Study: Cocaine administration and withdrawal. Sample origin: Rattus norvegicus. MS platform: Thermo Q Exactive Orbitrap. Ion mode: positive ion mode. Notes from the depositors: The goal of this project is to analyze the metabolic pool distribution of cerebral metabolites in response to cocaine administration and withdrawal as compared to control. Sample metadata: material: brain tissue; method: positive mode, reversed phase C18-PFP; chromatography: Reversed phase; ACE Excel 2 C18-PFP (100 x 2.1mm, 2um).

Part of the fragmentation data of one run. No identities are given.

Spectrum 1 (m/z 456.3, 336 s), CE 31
Product m/z   Rel. Int.
=======================
      423.2           4
      425.3           7
      439.1         100

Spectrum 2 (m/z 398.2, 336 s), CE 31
Product m/z   Rel. Int.
=======================
      271.3           8
      289.2          26
      363.3          12
      381.2         100

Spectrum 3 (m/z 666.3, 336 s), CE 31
Product m/z   Rel. Int.
=======================
      216.8           9
      288.9          83
      361.0          22
      399.2           6
      430.7           6
      431.3          44
      432.9          35
      504.8          26
      577.1          11
      633.4           9
      635.5           6
      639.4           6
      648.3          11
      649.0         100

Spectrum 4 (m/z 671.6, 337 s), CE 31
Product m/z   Rel. Int.
=======================
      302.3          34
      303.2         100
      304.1          36
      342.6          28
      343.3          27
      359.5          52
      367.2          73
      369.3          49
      599.7          45
      603.3          33
      638.1          25
      639.1          54
      640.8          24
      653.0          60

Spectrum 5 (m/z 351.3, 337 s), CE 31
Product m/z   Rel. Int.
=======================
      161.3          15
      171.6         100
      215.1          19
      217.3          26
      218.1          16
      243.3          16
      304.3          14
      305.3          44
      319.2          83
      320.5          14
      321.2          22
      323.2          14
      333.0          62
      336.1          19

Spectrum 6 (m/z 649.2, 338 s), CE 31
Product m/z   Rel. Int.
=======================
      279.2          15
      321.3          16
      393.3          11
      395.2          14
      534.3           9
      579.2          12
      586.6          16
      587.4          10
      616.5          16
      617.3          11
      629.6          12
      630.5          25
      631.5          15
      647.5         100

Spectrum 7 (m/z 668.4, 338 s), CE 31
Product m/z   Rel. Int.
=======================
      216.3           5
      217.2           4
      288.3           5
      289.0          33
      290.1          23
      361.0          13
      361.9          11
      431.4           5
      432.9          11
      433.8          20
      504.9           6
      505.9          16
      578.0          11
      650.0         100

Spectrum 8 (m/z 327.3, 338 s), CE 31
Product m/z   Rel. Int.
=======================
      161.2          15
      183.1          16
      185.2          16
      201.2          19
      250.9          20
      253.2          20
      272.2          16
      294.5          19
      295.1          29
      307.2          21
      308.3          17
      309.3         100
      310.2          68
      323.5          24

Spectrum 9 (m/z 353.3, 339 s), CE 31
Product m/z   Rel. Int.
=======================
      158.1           8
      172.0         100
      173.1          61
      194.2          12
      208.4          31
      209.0          89
      237.2           6
      243.9          21
      245.1          26
      271.1           5
      320.2          12
      321.4          21
      322.3           6
      335.3          10

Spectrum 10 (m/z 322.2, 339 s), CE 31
Product m/z   Rel. Int.
=======================
      149.1           4
      161.1           4
      163.2           4
      177.2           4
      203.2           4
      207.1           7
      221.2          10
      223.2           5
      235.2           6
      269.3          12
      287.3          14
      305.3         100

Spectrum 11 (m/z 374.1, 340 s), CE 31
Product m/z   Rel. Int.
=======================
      339.3          34
      341.2           3
      355.3           4
      356.5          10
      357.2         100

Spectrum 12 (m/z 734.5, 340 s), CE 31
Product m/z   Rel. Int.
=======================
      333.2          21
      351.3          30
      355.4          18
      405.3          23
      471.2          17
      645.3          68
      646.4          54
      701.4          64
      702.7          50
      703.6          19
      715.5         100
      716.6          45
      717.5          32
      734.8          18

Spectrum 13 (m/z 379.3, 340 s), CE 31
Product m/z   Rel. Int.
=======================
      143.7          11
      145.1          20
      164.7          11
      166.2           9
      217.1          18
      238.3          12
      288.9          33
      291.3           7
      313.5           8
      321.3          11
      347.4          21
      360.8         100
      361.6          27
      362.3          34

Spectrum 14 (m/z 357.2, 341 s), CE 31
Product m/z   Rel. Int.
=======================
      121.0           3
      247.2          28
      265.2         100
      283.1          50
      338.4           4
      339.3          55

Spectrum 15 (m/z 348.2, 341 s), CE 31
Product m/z   Rel. Int.
=======================
      121.1           8
      149.2           9
      161.2          13
      163.2           8
      175.3          15
      189.2          12
      203.3          11
      209.2           8
      235.2           8
      247.3          10
      249.2          16
      261.2           8
      313.3           9
      331.3         100

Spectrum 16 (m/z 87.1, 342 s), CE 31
Product m/z   Rel. Int.
=======================
       55.1         100
       57.1           7
       69.1          59

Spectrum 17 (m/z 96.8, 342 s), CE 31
Product m/z   Rel. Int.
=======================
       55.2          94
       68.2          37
       69.2         100
       79.2          52
       97.1          40

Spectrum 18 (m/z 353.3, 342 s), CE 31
Product m/z   Rel. Int.
=======================
      172.0          38
      178.2          35
      269.3          42
      279.1          46
      282.4          38
      283.3          39
      307.4          37
      317.4          36
      320.6          64
      321.4          93
      323.4          62
      334.1          46
      335.2         100
      351.3          56

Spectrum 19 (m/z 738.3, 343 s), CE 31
Product m/z   Rel. Int.
=======================
      288.9         100
      360.3          14
      361.1          32
      431.0           3
      432.2          20
      433.0          37
      503.7           7
      504.9          39
      575.9           4
      577.0          25
      648.2           5
      649.0          15
      720.4          19
      721.1          80

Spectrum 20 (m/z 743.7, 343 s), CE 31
Product m/z   Rel. Int.
=======================
      291.8          47
      401.5          25
      435.2          36
      533.5          29
      652.4          28
      689.8          29
      693.1          58
      710.4          35
      711.2          33
      712.0          33
      724.2          77
      725.2         100
      726.1          33
      726.7          26

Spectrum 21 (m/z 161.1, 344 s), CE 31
Product m/z   Rel. Int.
=======================
      117.1           8
      128.0           6
      129.0         100
      133.2           3
      143.1           6

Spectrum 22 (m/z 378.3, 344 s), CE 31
Product m/z   Rel. Int.
=======================
      144.4           4
      145.1          17
      181.0          17
      216.8          31
      224.5          12
      225.2          20
      261.2           9
      289.0          21
      345.3           6
      346.3          14
      347.2           6
      359.4           6
      360.5          28
      361.1         100

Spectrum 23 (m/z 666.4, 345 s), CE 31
Product m/z   Rel. Int.
=======================
      359.2          43
      409.3          54
      477.3          29
      491.4          36
      505.0          22
      591.4          29
      604.6          35
      609.5          36
      633.4         100
      634.6          47
      635.4          20
      647.5          75
      648.6          61
      649.6          28

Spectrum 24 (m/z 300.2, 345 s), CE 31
Product m/z   Rel. Int.
=======================
      245.3           7
      249.2           8
      253.1           8
      255.1          12
      257.2          16
      267.2         100
      269.2          12
      271.0          46
      272.0           8
      273.0           8
      281.2          17
      282.5          27
      283.2          79
      285.2           7

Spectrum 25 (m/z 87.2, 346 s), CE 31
Product m/z   Rel. Int.
=======================
       55.1         100
       57.2           8
       69.1          46

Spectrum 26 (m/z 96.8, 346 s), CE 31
Product m/z   Rel. Int.
=======================
       55.2         100
       69.0          80
       78.0           4
       79.2          45
       81.0           5

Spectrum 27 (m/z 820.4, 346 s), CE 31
Product m/z   Rel. Int.
=======================
      521.5         100
      523.5          16
      547.4          54
      549.4          87
      575.5          46
      577.5          11
      603.4          25
      787.5           3
      801.7           4
      802.9           8
      803.5          22

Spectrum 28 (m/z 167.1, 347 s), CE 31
Product m/z   Rel. Int.
=======================
      120.2           4
      134.9         100
      152.9           3

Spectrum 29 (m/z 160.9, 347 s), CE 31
Product m/z   Rel. Int.
=======================
      117.1           7
      128.1          12
      129.0         100
      133.2           4
      142.1           4
      143.1           9
      144.1           3

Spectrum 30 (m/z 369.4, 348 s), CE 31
Product m/z   Rel. Int.
=======================
      135.2          65
      147.1          66
      149.2          41
      161.2          95
      175.2          52
      189.2          69
      203.2          76
      215.3          50
      229.3          41
      233.2          80
      243.2         100
      257.2          62
      259.3          65
      287.3          73

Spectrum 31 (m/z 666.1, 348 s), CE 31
Product m/z   Rel. Int.
=======================
      297.0          33
      383.4          31
      409.3          40
      477.5          25
      590.5          25
      603.6          35
      604.6          53
      608.0          49
      619.8          33
      632.5          52
      633.4          89
      646.5          55
      647.5         100
      648.5          33

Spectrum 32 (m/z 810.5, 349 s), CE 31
Product m/z   Rel. Int.
=======================
      289.0         100
      360.8          40
      432.3          22
      433.0          40
      505.0          34
      551.3          46
      552.3          73
      577.0          26
      649.1          19
      721.0          17
      749.5          32
      751.4          21
      792.5          18
      793.1          81

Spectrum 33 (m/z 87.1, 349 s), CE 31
Product m/z   Rel. Int.
=======================
       55.1         100
       57.1           9
       69.1          59

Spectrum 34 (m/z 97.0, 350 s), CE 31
Product m/z   Rel. Int.
=======================
       55.1         100
       69.2          53
       79.2          13
       97.2          17

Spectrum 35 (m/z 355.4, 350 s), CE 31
Product m/z   Rel. Int.
=======================
      135.2          20
      161.6          21
      179.1          20
      194.9          55
      266.9          26
      293.1          40
      295.2          21
      305.1          23
      309.2          22
      322.5          43
      323.3          97
      335.9          58
      337.2         100
      338.2          28

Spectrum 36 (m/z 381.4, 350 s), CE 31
Product m/z   Rel. Int.
=======================
      252.6          14
      291.1          10
      321.0          20
      337.2          25
      339.2          30
      340.2          13
      345.4          15
      347.7          18
      348.3          59
      349.2          67
      353.5          10
      362.7          25
      363.4         100
      366.3          14

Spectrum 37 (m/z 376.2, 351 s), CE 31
Product m/z   Rel. Int.
=======================
      359.0         100

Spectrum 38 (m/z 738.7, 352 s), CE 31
Product m/z   Rel. Int.
=======================
      441.3          41
      455.3          36
      473.4          48
      591.6          35
      649.5          43
      674.4          74
      679.2          44
      695.5          54
      705.6         100
      706.6          35
      707.5          29
      719.6          90
      721.1          57
      737.1          61

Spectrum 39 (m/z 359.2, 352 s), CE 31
Product m/z   Rel. Int.
=======================
      299.1           4
      341.3         100

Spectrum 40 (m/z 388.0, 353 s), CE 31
Product m/z   Rel. Int.
=======================
      296.4           4
      325.2           5
      327.3          12
      341.3           4
      355.2          19
      356.2           5
      357.2           5
      359.0          12
      360.1           3
      361.0           4
      369.3         100
      370.3          17
      371.2          15
      373.0           4

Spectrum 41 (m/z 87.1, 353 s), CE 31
Product m/z   Rel. Int.
=======================
       55.1         100
       57.2           9
       69.1          65

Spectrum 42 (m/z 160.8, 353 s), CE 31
Product m/z   Rel. Int.
=======================
      117.1           7
      128.2          11
      129.0         100
      142.1           4
      143.1           8

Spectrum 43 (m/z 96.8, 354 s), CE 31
Product m/z   Rel. Int.
=======================
       55.3         100
       68.1           5
       69.2          16
       78.7           6
       97.1          16

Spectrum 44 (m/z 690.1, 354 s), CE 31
Product m/z   Rel. Int.
=======================
      319.2          60
      320.5          25
      321.3          36
      602.7          24
      604.5          25
      616.7          23
      629.1          30
      643.3          22
      656.6          32
      657.6         100
      658.7          39
      670.5          32
      671.2          89
      672.4          47

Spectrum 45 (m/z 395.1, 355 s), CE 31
Product m/z   Rel. Int.
=======================
      153.1         100
      264.3           7
      265.0          15

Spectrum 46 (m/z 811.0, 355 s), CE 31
Product m/z   Rel. Int.
=======================
      417.3         100

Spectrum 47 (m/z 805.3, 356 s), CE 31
Product m/z   Rel. Int.
=======================
      427.0          47
      485.2          34
      603.6          52
      607.0          42
      612.4          39
      694.9          61
      744.2          60
      745.4          36
      760.1          36
      761.3          37
      771.9          89
      773.5          57
      785.6         100
      789.4          36

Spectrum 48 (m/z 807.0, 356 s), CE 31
Product m/z   Rel. Int.
=======================
      404.8          46
      524.2          44
      549.5          54
      655.6          61
      730.5          48
      751.0          51
      769.7          48
      774.0          47
      775.5          42
      787.4         100
      788.1          53
      789.2          68
      801.7          53
      806.6          46

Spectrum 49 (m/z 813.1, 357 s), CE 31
Product m/z   Rel. Int.
=======================
      417.3         100
      418.3          16

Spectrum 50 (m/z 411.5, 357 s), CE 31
Product m/z   Rel. Int.
=======================
      229.5          41
      259.1          77
      267.1          42
      313.5          63
      323.0          50
      336.1          41
      369.1          67
      377.1          86
      378.3         100
      379.3          42
      380.7          48
      382.2          44
      383.1          92
      393.1          51

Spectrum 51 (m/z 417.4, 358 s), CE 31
Product m/z   Rel. Int.
=======================
      175.1          17
      177.1           8
      200.2          12
      303.3           3
      305.2         100
      306.3          37
      338.4           4
      357.4           5
      359.5           3
      361.1           3
      373.0           5
      384.4           7
      399.5           5

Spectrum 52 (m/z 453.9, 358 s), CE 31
Product m/z   Rel. Int.
=======================
      309.3          25
      336.5          26
      340.7          21
      363.9          79
      364.9          24
      393.0          20
      408.7          46
      410.7          21
      421.3         100
      422.4          45
      423.7          39
      435.2          76
      436.4          33
      445.3          26

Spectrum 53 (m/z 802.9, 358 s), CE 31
Product m/z   Rel. Int.
=======================
      407.3          31
      639.1          29
      649.3          42
      689.1          33
      715.0          33
      728.2          34
      741.7          71
      742.6          52
      755.8          55
      769.4          87
      770.6          58
      771.6          40
      783.6          37
      785.5         100

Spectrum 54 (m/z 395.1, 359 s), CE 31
Product m/z   Rel. Int.
=======================
      153.0         100
      264.1           7
      264.8          27

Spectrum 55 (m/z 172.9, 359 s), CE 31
Product m/z   Rel. Int.
=======================
      141.0         100

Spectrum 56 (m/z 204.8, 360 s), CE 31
Product m/z   Rel. Int.
=======================
      158.1           8
      159.2           6
      160.1          14
      161.0         100
      162.1           6
      163.1           7
      169.4           8
      170.1          12
      173.1          14
      176.3           6
      177.0           6
      179.0          24
      186.0          12
      187.1          49

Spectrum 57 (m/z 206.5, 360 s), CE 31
Product m/z   Rel. Int.
=======================
      151.1           8
      161.0          23
      161.9          24
      163.1          41
      173.9         100
      175.0          56
      177.0          23
      178.3           8
      179.1          16
      188.1          20
      189.1          22
      190.9          11
      191.9          13
      195.0           8

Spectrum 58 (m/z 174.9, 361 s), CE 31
Product m/z   Rel. Int.
=======================
      143.0         100

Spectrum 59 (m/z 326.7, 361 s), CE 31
Product m/z   Rel. Int.
=======================
      294.8         100
      312.6           8

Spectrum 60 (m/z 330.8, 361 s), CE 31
Product m/z   Rel. Int.
=======================
      297.0           3
      297.8          27
      298.8         100
      315.7           4
      316.7           9

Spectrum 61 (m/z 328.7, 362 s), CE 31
Product m/z   Rel. Int.
=======================
      296.7         100
      314.5           9

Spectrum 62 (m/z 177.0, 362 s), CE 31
Product m/z   Rel. Int.
=======================
      144.1          12
      145.0         100

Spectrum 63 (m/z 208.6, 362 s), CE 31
Product m/z   Rel. Int.
=======================
       99.1          10
      139.2          23
      163.0          17
      164.0          13
      165.0          24
      167.1          27
      176.0          32
      177.0          77
      179.0         100
      181.1          16
      189.0          10
      190.2          22
      191.1          36
      194.9          25

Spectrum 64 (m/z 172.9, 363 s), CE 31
Product m/z   Rel. Int.
=======================
      141.0         100

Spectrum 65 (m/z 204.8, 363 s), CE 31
Product m/z   Rel. Int.
=======================
      158.0           5
      160.1           8
      161.0         100
      162.0           4
      170.0           3
      172.0           6
      173.1           5
      177.1           4
      179.0          21
      186.1           9
      187.1          17

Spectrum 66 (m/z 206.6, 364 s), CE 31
Product m/z   Rel. Int.
=======================
      151.2           4
      161.0           5
      162.0           7
      163.1          11
      173.9         100
      175.0          12
      177.0           9
      179.1           7
      188.1           9
      189.1          13
      191.1           6
      191.9           8

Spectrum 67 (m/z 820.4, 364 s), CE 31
Product m/z   Rel. Int.
=======================
      521.5         100
      523.5          18
      547.4          75
      549.4          80
      575.6          49
      577.5          17
      603.5          19
      791.4           4
      802.9           6
      803.7          20

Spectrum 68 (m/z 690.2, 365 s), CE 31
Product m/z   Rel. Int.
=======================
      391.2          11
      422.7          16
      423.4         100
      424.4          23
      440.5          20
      441.2          10
      644.9           9
      656.7          16
      657.5          26
      658.6          11
      660.5           9
      671.5          37
      672.6          17
      673.6          12

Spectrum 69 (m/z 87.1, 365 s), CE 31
Product m/z   Rel. Int.
=======================
       55.1         100
       57.1           9
       69.2          47

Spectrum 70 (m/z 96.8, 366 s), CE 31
Product m/z   Rel. Int.
=======================
       55.2         100
       69.3          19
       70.1           6
       79.1          42

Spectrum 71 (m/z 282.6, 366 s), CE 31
Product m/z   Rel. Int.
=======================
      153.1          15
      223.1          31
      236.1          15
      237.0          47
      237.9          14
      239.1          33
      247.3          25
      249.9          57
      250.9         100
      253.1          14
      264.3          43
      265.1         100
      266.1          17
      267.7          36

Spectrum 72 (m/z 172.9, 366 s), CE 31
Product m/z   Rel. Int.
=======================
      141.0         100

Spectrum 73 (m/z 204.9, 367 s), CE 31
Product m/z   Rel. Int.
=======================
      160.1           8
      161.0         100
      162.0           3
      169.1           3
      170.1           4
      172.0           8
      173.1           6
      176.1           3
      177.1           5
      179.0          23
      186.1          12
      187.1          22

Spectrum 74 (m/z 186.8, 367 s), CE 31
Product m/z   Rel. Int.
=======================
      111.2          10
      123.1          21
      126.1           9
      129.1           7
      141.1          11
      142.0          11
      143.0          10
      150.9          15
      153.9          19
      155.0          68
      159.1          12
      168.3          46
      169.1         100
      170.1          11

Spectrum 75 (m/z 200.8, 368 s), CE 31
Product m/z   Rel. Int.
=======================
      129.1          12
      143.2          32
      154.0          47
      155.2          15
      156.1          28
      157.1         100
      158.0          12
      159.0          10
      168.1          27
      169.0          76
      171.1          13
      173.0          21
      182.3          46
      183.1          68

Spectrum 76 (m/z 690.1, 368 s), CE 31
Product m/z   Rel. Int.
=======================
      545.2          19
      548.7          30
      603.8          33
      629.2          27
      632.4          31
      642.9          44
      644.5          30
      653.1          20
      656.6          34
      657.5         100
      658.3          46
      660.8          22
      670.7          53
      671.6          65

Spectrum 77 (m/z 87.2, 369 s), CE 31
Product m/z   Rel. Int.
=======================
       55.1         100
       57.1          10
       69.1          43

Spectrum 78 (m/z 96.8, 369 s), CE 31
Product m/z   Rel. Int.
=======================
       55.3          22
       67.2           8
       69.1         100
       79.1          39
       97.2          26

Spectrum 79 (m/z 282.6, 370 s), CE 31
Product m/z   Rel. Int.
=======================
      153.0          69
      177.1          20
      223.0          36
      236.2          29
      237.0          70
      237.9          16
      239.0          32
      250.0          86
      251.0          81
      253.1          16
      264.3          51
      265.1         100
      266.1          14
      267.9          17

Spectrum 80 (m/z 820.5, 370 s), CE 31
Product m/z   Rel. Int.
=======================
      521.5         100
      523.5          27
      547.5          69
      549.4          70
      575.4          46
      577.5          17
      603.5          18
      785.5           3
      803.6          21

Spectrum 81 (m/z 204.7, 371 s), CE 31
Product m/z   Rel. Int.
=======================
      158.1           5
      159.0           3
      160.1           9
      160.9         100
      163.1           3
      169.0           5
      170.1           9
      171.9          14
      173.0           6
      177.0           5
      179.0          22
      186.0          27
      187.0          58

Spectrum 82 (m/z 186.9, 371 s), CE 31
Product m/z   Rel. Int.
=======================
      111.2          10
      123.2          15
      127.1          11
      140.3          12
      141.2          14
      142.1          10
      143.0          15
      151.2          12
      154.1          16
      155.0         100
      159.1          14
      168.0          25
      169.0          99
      170.0          18

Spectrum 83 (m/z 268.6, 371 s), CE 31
Product m/z   Rel. Int.
=======================
      209.2          14
      221.9          40
      223.0         100
      223.9          18
      224.9          72
      226.0          11
      236.0          58
      237.0          80
      238.1          18
      239.1          23
      240.0          23
      241.1          15
      250.1          27
      251.0          64

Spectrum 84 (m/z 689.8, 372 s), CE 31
Product m/z   Rel. Int.
=======================
      415.3           5
      530.5           4
      548.5         100
      645.9           3
      657.5           8
      670.3           4
      671.5          35
      672.6           3

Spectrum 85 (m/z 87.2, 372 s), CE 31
Product m/z   Rel. Int.
=======================
       55.1         100
       57.1          10
       69.1          65

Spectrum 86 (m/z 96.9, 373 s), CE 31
Product m/z   Rel. Int.
=======================
       55.2         100
       69.2          71
       79.1          70

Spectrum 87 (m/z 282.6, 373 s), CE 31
Product m/z   Rel. Int.
=======================
      211.1          19
      223.0          22
      236.1          23
      237.0          51
      238.0          18
      239.0          35
      250.0          62
      251.0          90
      253.0          21
      254.0          36
      255.0          27
      264.1          28
      265.1         100
      267.4          27

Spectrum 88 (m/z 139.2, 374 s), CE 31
Product m/z   Rel. Int.
=======================
      107.0          70
      121.1         100
      125.0          12
      139.0          14

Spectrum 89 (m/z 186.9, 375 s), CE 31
Product m/z   Rel. Int.
=======================
      111.2          10
      123.1          12
      125.9          12
      127.1          11
      140.1          10
      141.0          16
      143.1          26
      154.1          11
      155.1          91
      159.0          12
      168.3          48
      169.1         100
      170.1          21
      187.0          13

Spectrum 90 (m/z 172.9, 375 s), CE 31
Product m/z   Rel. Int.
=======================
      140.0           4
      141.1         100

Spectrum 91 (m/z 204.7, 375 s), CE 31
Product m/z   Rel. Int.
=======================
      158.1           7
      160.1          10
      161.0         100
      162.1           5
      170.1           9
      171.9          20
      173.0          19
      174.0           6
      175.0           7
      176.1           7
      177.1          11
      179.0          25
      186.2          49
      187.1          50
